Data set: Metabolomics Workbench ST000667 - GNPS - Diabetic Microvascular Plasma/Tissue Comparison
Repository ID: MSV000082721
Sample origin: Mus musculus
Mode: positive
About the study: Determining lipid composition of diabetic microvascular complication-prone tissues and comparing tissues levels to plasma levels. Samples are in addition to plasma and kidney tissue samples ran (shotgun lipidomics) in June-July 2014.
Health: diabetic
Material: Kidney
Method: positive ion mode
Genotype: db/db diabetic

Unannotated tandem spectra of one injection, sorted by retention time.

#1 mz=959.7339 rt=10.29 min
    [877.721] 100
    [631.618] 43
    [959.720] 31
    [630.616] 21
    [941.847] 5
    [262.251] 4

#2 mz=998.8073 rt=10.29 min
    [998.807] 100
    [653.539] 17
    [652.533] 11
    [981.781] 5
    [651.529] 5
    [697.502] 2
    [699.523] 1
    [696.500] 1
    [623.501] 1
    [725.544] 1
    [649.513] 1
    [625.516] 1
    [877.717] 1
    [677.544] 1
    [311.234] 1

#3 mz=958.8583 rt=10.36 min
    [630.615] 100
    [958.848] 32
    [262.253] 11
    [612.607] 8

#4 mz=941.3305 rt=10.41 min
    [59.064] 100
    [941.320] 90
    [855.738] 75
    [192.122] 15
    [923.782] 11
    [59.090] 8

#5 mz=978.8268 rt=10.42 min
    [943.863] 100
    [961.867] 47
    [896.715] 26
    [943.789] 21
    [784.772] 20
    [614.617] 14
    [961.905] 13
    [961.810] 12
    [130.125] 12
    [918.673] 10
    [918.693] 10
    [615.622] 9
    [975.543] 8
    [961.931] 8
    [784.598] 7
    [649.495] 7
    [615.481] 6
    [975.633] 6

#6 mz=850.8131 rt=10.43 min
    [577.508] 100
    [576.505] 90
    [552.505] 40
    [551.495] 38
    [553.508] 38
    [575.501] 30
    [579.524] 28
    [550.489] 27
    [578.519] 24
    [549.485] 10
    [605.538] 6
    [833.744] 5
    [604.535] 4

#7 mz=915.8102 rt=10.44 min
    [915.806] 100
    [59.064] 32
    [611.877] 21
    [610.872] 18
    [612.882] 12
    [613.890] 5
    [912.867] 3
    [575.498] 2
    [601.514] 2
    [577.514] 2
    [603.530] 1
    [609.867] 1

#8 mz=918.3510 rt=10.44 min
    [613.889] 100
    [918.346] 79
    [612.884] 26
    [614.898] 25
    [611.911] 4

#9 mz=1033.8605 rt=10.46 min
    [797.778] 100
    [1033.854] 62
    [839.837] 14
    [1000.815] 10
    [665.506] 9
    [664.502] 7
    [938.553] 6
    [237.085] 6
    [956.582] 4
    [666.505] 4
    [984.774] 3
    [879.728] 3
    [663.486] 3
    [839.793] 3
    [998.811] 3

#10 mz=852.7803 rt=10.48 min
    [852.782] 100
    [578.516] 29
    [576.503] 24
    [577.510] 17
    [552.495] 15
    [551.507] 12
    [579.510] 8
    [817.656] 7
    [550.490] 6
    [575.506] 5
    [553.515] 5
    [555.517] 5
    [579.531] 4
    [835.651] 4
    [554.519] 4
    [554.494] 4
    [787.609] 3
    [59.064] 3

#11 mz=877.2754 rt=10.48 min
    [577.511] 100
    [603.525] 87
    [576.505] 78
    [602.521] 69
    [579.524] 68
    [578.521] 64
    [575.502] 24
    [859.765] 18
    [601.517] 16
    [605.540] 12
    [604.534] 10
    [574.489] 3

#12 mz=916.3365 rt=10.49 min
    [916.337] 100
    [611.879] 92
    [612.885] 87
    [613.892] 50
    [610.874] 16
    [614.896] 7
    [913.388] 3
